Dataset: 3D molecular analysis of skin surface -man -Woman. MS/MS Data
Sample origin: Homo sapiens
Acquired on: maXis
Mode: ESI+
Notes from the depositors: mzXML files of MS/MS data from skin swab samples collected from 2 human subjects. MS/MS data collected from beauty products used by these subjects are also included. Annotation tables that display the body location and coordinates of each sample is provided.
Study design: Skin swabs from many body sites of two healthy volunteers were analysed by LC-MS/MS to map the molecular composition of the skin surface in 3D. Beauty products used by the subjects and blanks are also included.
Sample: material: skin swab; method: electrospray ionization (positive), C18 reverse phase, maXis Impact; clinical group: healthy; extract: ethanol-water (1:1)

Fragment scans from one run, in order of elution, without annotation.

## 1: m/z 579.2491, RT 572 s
164.923 999
165.920 677
226.957 537
308.003 559
310.008 709
519.446 623
549.366 537
559.782 526
576.400 548
576.907 526

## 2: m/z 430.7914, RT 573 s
107.083 107
158.962 184
226.951 999
292.921 173
294.941 114
345.957 98
362.925 175
383.326 98
428.374 93
429.111 110

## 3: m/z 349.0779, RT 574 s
152.848 725
169.013 940
218.178 685
218.236 999
289.922 666
329.720 764
347.102 764
347.150 823
347.236 646

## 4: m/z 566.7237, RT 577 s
158.961 461
197.230 228
226.949 999
294.939 548
334.095 233
362.930 941
430.916 388
431.911 291
497.261 257
499.417 257

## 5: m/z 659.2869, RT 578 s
106.959 412
202.977 397
226.948 465
270.984 427
292.969 442
404.928 435
415.280 397
544.944 389
649.170 442
657.366 999

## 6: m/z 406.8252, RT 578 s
135.004 287
226.955 271
268.940 325
270.980 999
271.980 434
272.989 333
404.108 387
404.288 279
405.173 658
405.243 325

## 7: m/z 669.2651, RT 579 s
226.953 459
283.261 610
309.278 999
311.294 855
430.915 635
633.869 371
666.606 786
666.984 528
667.400 842
667.613 697

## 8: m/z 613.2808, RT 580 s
202.997 301
270.978 999
283.263 486
338.959 508
474.931 307
567.458 352
594.047 279
610.568 776
611.457 301
611.575 413

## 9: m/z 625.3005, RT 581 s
119.087 494
127.155 515
135.006 577
184.893 494
269.254 567
270.977 999
367.257 494
605.420 525
621.859 577
622.536 597

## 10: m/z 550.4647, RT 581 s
135.004 835
223.128 641
255.763 581
265.956 671
270.984 686
361.726 656
481.251 999
543.900 879
548.429 611
548.881 596

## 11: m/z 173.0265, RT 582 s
81.894 692
105.918 461
138.903 999
160.098 672
171.063 922

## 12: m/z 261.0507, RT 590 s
86.034 999
135.003 637
160.134 637
189.098 608
193.997 666
217.075 868
220.882 608
244.890 594
259.074 594
259.120 840

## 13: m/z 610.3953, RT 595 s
135.003 362
223.078 172
283.261 999
284.264 228
285.017 393
311.296 215
472.891 212
474.938 880
542.925 218
607.389 209

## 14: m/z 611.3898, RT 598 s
135.001 337
226.952 391
255.236 326
270.973 293
283.261 999
284.264 424
311.292 348
336.926 221
474.944 485
609.412 311

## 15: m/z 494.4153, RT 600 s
127.037 422
135.001 378
166.088 599
226.950 466
268.296 411
269.291 378
270.320 999
380.858 378
456.438 388
460.815 433

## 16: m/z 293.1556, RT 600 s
140.109 407
158.964 694
160.132 999
161.125 120
203.174 453
226.956 398
261.096 55
267.807 351
291.222 398

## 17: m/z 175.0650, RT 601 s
119.085 262
128.127 352
130.119 369
133.077 295
145.090 295
146.088 254
160.111 311
173.081 999

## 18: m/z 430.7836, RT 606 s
158.964 349
159.968 168
184.832 258
226.951 999
227.967 146
265.970 138
273.102 198
372.167 142
397.239 194
429.278 198

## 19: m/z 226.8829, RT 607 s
90.976 269
116.045 382
145.954 426
158.964 999
161.973 339
183.091 287
186.111 304
207.133 348
210.122 278
224.794 400
